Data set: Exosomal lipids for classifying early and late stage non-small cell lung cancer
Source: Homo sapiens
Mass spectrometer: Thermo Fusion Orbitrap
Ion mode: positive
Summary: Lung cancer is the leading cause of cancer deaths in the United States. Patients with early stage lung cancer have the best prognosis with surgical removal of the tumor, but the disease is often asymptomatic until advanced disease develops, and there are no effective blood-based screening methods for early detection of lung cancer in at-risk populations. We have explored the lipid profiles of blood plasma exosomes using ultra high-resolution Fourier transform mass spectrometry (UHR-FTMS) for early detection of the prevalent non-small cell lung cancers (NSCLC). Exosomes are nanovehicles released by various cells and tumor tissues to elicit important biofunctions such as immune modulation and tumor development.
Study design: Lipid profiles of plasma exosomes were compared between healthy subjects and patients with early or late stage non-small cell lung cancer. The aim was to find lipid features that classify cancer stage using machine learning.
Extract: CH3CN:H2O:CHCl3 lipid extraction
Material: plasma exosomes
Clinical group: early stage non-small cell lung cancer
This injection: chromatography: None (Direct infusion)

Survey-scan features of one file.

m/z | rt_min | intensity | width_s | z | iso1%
647.459 | 0.79 | 9.3e5 | 38 | 1 | 44
808.584 | 0.79 | 8.2e5 | 22 | - | -
1022.770 | 0.79 | 1.2e5 | 87 | - | -
685.415 | 0.79 | 9.4e4 | 22 | - | -
371.101 | 0.88 | 6.8e5 | 92 | - | -
734.570 | 0.88 | 3.1e5 | 87 | - | -
1008.908 | 0.88 | 3.0e5 | 87 | 1 | 66
881.756 | 0.88 | 2.6e5 | 33 | - | -
731.606 | 0.88 | 2.5e5 | 87 | - | -
686.439 | 0.88 | 2.2e5 | 92 | - | -
738.647 | 0.88 | 2.2e5 | 81 | 1 | 40
785.653 | 0.88 | 2.0e5 | 81 | - | -
836.616 | 0.88 | 1.9e5 | 27 | - | -
524.371 | 0.88 | 1.9e5 | 87 | - | -
701.559 | 0.88 | 1.6e5 | 87 | - | -
725.557 | 0.88 | 1.5e5 | 81 | - | -
759.638 | 0.88 | 1.4e5 | 87 | - | -
647.574 | 0.88 | 1.4e5 | 92 | - | -
897.774 | 0.88 | 1.4e5 | 87 | - | -
688.551 | 0.88 | 1.3e5 | 76 | - | -
701.410 | 0.88 | 1.3e5 | 76 | - | -
814.623 | 0.88 | 1.2e5 | 98 | - | -
770.606 | 0.88 | 1.2e5 | 87 | - | -
895.715 | 0.88 | 1.1e5 | 60 | 1 | 66
801.684 | 0.88 | 1.0e5 | 70 | - | -
828.551 | 0.88 | 8.2e4 | 76 | - | -
897.731 | 0.88 | 7.2e4 | 22 | - | -
893.699 | 0.88 | 7.0e4 | 38 | - | -
1196.825 | 0.88 | 6.4e4 | 33 | - | -
371.316 | 0.88 | 6.3e4 | 43 | - | -
848.770 | 0.97 | 6.8e5 | 33 | - | -
789.620 | 0.97 | 3.6e5 | 92 | - | -
835.604 | 0.97 | 2.0e5 | 81 | - | -
692.625 | 0.97 | 1.2e5 | 92 | - | -
1321.161 | 0.97 | 7.5e4 | 54 | - | -
711.548 | 0.97 | 5.9e4 | 27 | - | -
815.700 | 1.05 | 1.6e5 | 87 | - | -
801.552 | 1.05 | 9.8e4 | 70 | - | -
782.558 | 1.05 | 8.5e4 | 81 | - | -
659.595 | 1.05 | 7.2e4 | 54 | - | -
797.625 | 1.05 | 7.0e4 | 70 | - | -
877.805 | 1.14 | 9.5e5 | 49 | - | -
808.585 | 1.14 | 7.8e5 | 22 | - | -
786.592 | 1.14 | 3.0e5 | 81 | - | -
904.824 | 1.14 | 1.3e5 | 92 | - | -
922.786 | 1.14 | 1.2e5 | 92 | - | -
732.610 | 1.14 | 1.1e5 | 81 | - | -
824.770 | 1.14 | 9.2e4 | 76 | - | -
773.588 | 1.14 | 8.4e4 | 76 | - | -
743.578 | 1.14 | 6.3e4 | 43 | - | -
369.352 | 1.23 | 1.6e6 | 92 | - | -
663.454 | 1.23 | 1.5e6 | 92 | - | -
685.436 | 1.23 | 5.2e5 | 92 | - | -
881.757 | 1.23 | 2.5e5 | 65 | - | -
355.070 | 1.23 | 2.2e5 | 87 | - | -
530.403 | 1.23 | 1.9e5 | 98 | - | -
776.599 | 1.23 | 1.6e5 | 92 | - | -
795.609 | 1.23 | 1.3e5 | 98 | - | -
788.672 | 1.23 | 1.3e5 | 98 | - | -
766.575 | 1.23 | 1.2e5 | 92 | - | -
705.582 | 1.23 | 1.1e5 | 92 | - | -
1023.774 | 1.23 | 8.2e4 | 65 | - | -
852.793 | 1.23 | 8.2e4 | 92 | - | -
845.742 | 1.23 | 8.1e4 | 70 | - | -
811.669 | 1.32 | 3.1e5 | 87 | - | -
173.449 | 1.32 | 2.1e5 | 38 | - | -
836.616 | 1.32 | 2.1e5 | 59 | 1 | 54
746.606 | 1.32 | 9.4e4 | 76 | - | -
1057.928 | 1.32 | 6.5e4 | 54 | - | -
757.622 | 1.41 | 6.8e4 | 32 | - | -
762.592 | 1.50 | 3.9e5 | 87 | - | -
879.819 | 1.50 | 1.1e5 | 65 | - | -
536.165 | 1.59 | 5.4e5 | 98 | 1 | 35
820.739 | 1.59 | 1.8e5 | 98 | - | -
764.574 | 1.68 | 9.4e5 | 38 | 1 | 54
877.805 | 1.68 | 9.1e5 | 49 | - | -
808.585 | 1.68 | 8.5e5 | 43 | - | -
848.770 | 1.68 | 8.4e5 | 65 | - | -
445.120 | 1.68 | 5.4e5 | 87 | 1 | 32
750.559 | 1.68 | 4.8e5 | 49 | - | -
778.590 | 1.68 | 3.1e5 | 49 | 1 | 63
794.606 | 1.68 | 2.6e5 | 98 | - | -
337.235 | 1.68 | 2.5e5 | 92 | - | -
744.590 | 1.68 | 1.3e5 | 98 | - | -
1213.507 | 1.68 | 1.0e5 | 32 | - | -
879.821 | 1.68 | 9.7e4 | 38 | - | -
666.639 | 1.68 | 6.9e4 | 27 | - | -
706.538 | 1.68 | 6.9e4 | 59 | - | -
462.147 | 1.77 | 1.2e6 | 87 | 1 | 29
775.595 | 1.77 | 3.7e5 | 92 | - | -
1194.818 | 1.77 | 2.6e5 | 98 | - | -
768.590 | 1.77 | 2.0e5 | 87 | - | -
245.267 | 1.77 | 1.7e5 | 81 | - | -
729.591 | 1.77 | 1.5e5 | 81 | - | -
304.285 | 1.77 | 1.3e5 | 70 | - | -
272.258 | 1.77 | 7.6e4 | 54 | - | -
815.635 | 1.77 | 6.9e4 | 43 | - | -
566.889 | 1.86 | 5.2e5 | 48 | - | -
498.901 | 1.86 | 4.5e5 | 60 | - | -
272.295 | 1.86 | 4.4e5 | 70 | - | -
